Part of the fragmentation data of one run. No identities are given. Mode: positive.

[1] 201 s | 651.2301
105.9338: 3.8
309.7134: 18.2
309.7504: 8.3
518.2242: 5.4
536.2359: 100.0
554.2438: 5.0
580.3657: 4.3
609.6095: 4.8

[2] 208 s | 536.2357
59.0725: 2.6
59.9841: 2.3
80.9485: 5.7
148.0041: 21.9
306.8405: 2.7
393.2418: 3.7
411.2511: 37.4
500.2154: 11.3
518.2178: 6.8
536.2357: 100.0

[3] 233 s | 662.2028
92.0268: 7.3
111.0280: 7.5
309.7231: 42.0
329.3926: 8.3
505.3127: 8.5
542.2521: 100.0

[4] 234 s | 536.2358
80.9485: 9.1
83.1017: 3.2
148.0042: 28.4
191.0874: 3.2
248.2486: 3.4
264.8628: 3.4
272.8941: 4.2
384.8254: 3.6
393.2387: 7.2
411.2505: 49.2
411.8159: 4.0
500.2138: 11.8
507.4032: 3.7
518.2299: 7.7
536.2351: 100.0

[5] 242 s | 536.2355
55.0044: 2.6
65.9774: 2.8
74.9642: 2.4
75.0834: 2.6
80.9488: 8.3
130.8740: 3.3
148.0037: 30.3
155.8780: 3.1
331.3773: 3.4
343.0444: 3.1
393.2415: 6.3
411.2516: 44.8
465.2698: 4.1
500.2199: 10.6
518.2244: 8.5
536.2343: 100.0

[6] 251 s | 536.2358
64.0209: 3.4
80.9484: 8.2
109.0038: 3.7
145.0848: 4.0
148.0036: 31.2
269.2381: 3.6
309.6974: 8.4
309.7345: 12.8
393.2397: 5.9
411.2518: 49.0
500.2124: 16.6
518.2246: 4.3
536.2352: 100.0

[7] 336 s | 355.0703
69.0706: 3.0
73.0476: 17.9
82.9456: 7.6
83.0861: 4.4
90.9772: 8.3
91.0580: 100.0
93.0374: 3.2
95.0859: 3.6
97.1020: 3.9
114.0738: 21.7
123.0420: 3.8
268.9786: 10.8
285.0100: 42.3
303.0204: 22.9
308.9000: 9.3
355.0704: 47.0

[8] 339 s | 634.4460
66.0493: 2.0
78.9268: 2.2
90.9774: 2.7
140.1673: 2.5
158.9642: 4.2
226.9530: 3.1
264.2698: 6.2
309.7369: 11.6
309.7641: 4.6
396.2160: 2.9
631.0272: 2.3
634.4473: 100.0

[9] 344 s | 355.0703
73.0476: 15.5
80.9485: 6.1
82.9456: 29.7
83.0861: 3.7
90.9773: 35.4
91.0580: 100.0
93.0372: 5.6
95.0860: 4.2
109.0653: 3.1
114.0741: 24.7
123.0419: 14.2
123.0807: 3.3
125.0213: 5.6
137.0575: 6.9
158.9641: 10.6
193.0836: 7.2
195.0993: 3.5
209.0788: 8.8
218.9199: 7.9
235.0949: 3.7
267.1205: 5.7
268.9783: 10.9
285.0099: 36.8
303.0204: 24.6
308.9005: 4.4
355.0704: 44.9

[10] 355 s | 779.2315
73.0476: 16.8
91.0580: 100.0
93.0548: 7.6
114.0737: 17.2
167.0555: 22.5
223.0638: 16.0
224.0643: 10.4
225.0430: 12.8
225.0618: 7.0
226.0442: 8.3
285.0103: 17.7
286.0103: 14.7
287.0073: 13.0
299.0614: 32.8
300.0618: 23.7
301.0600: 21.9
302.0600: 12.0
355.0702: 23.5
356.0707: 23.2
357.0681: 24.5
358.0688: 17.0
359.0287: 11.2
360.0289: 17.5
361.0270: 16.4
362.0263: 11.0
371.1024: 7.7
372.1013: 7.6
375.0786: 8.9

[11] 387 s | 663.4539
57.0707: 20.9
327.0781: 26.7
383.1410: 43.7
439.2036: 63.7
495.2664: 100.0
551.3290: 45.4
607.3917: 20.0
663.4547: 3.3

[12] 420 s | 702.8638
90.9772: 48.8
158.9642: 55.6
226.9517: 100.0
294.9387: 4.6
362.9262: 14.8
430.9144: 3.6

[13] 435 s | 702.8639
90.9772: 50.1
158.9643: 59.4
226.9518: 100.0
294.9393: 4.1
362.9263: 13.5
430.9145: 3.7

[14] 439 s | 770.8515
90.9772: 46.4
158.9643: 59.9
226.9517: 100.0
294.9389: 3.9
309.6685: 3.9
362.9264: 16.4
430.9121: 5.3

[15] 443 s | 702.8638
90.9773: 42.7
158.9643: 58.7
226.9518: 100.0
294.9394: 4.3
362.9268: 15.2
430.9160: 3.1

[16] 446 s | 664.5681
82.0659: 2.7
122.0584: 2.1
178.1210: 1.9
226.9523: 3.0
238.2541: 4.1
250.2533: 61.2
264.2690: 14.3
268.2639: 4.9
278.2836: 2.0
292.2989: 3.5
360.3264: 2.6
362.3048: 1.8
432.3795: 4.3
439.2040: 2.4
496.2696: 3.2
552.3296: 2.0
600.5704: 37.5
664.5677: 100.0

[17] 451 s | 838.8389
90.9772: 40.0
158.9643: 49.4
226.9517: 100.0
294.9398: 4.0
309.7464: 3.5
309.7810: 4.7
362.9271: 17.8
430.9143: 12.4

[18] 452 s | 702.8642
90.9773: 48.2
158.9643: 54.2
226.9517: 100.0
294.9386: 3.6
362.9269: 15.2
430.9149: 3.7

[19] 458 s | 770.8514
90.9773: 38.9
158.9643: 56.2
226.9517: 100.0
294.9398: 4.5
362.9266: 17.8
430.9134: 6.5

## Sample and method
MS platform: Q Exactive
Study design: Mouse fecal samples from ApoE knockout mice were analysed by LC-MS/MS to validate novel bile acid conjugates annotated by the COSMIC workflow. Runs include synthetic bile acid standards, fecal samples and samples spiked with standards.
Run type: blank
Project: ApoE KO additional experiments with bile acids
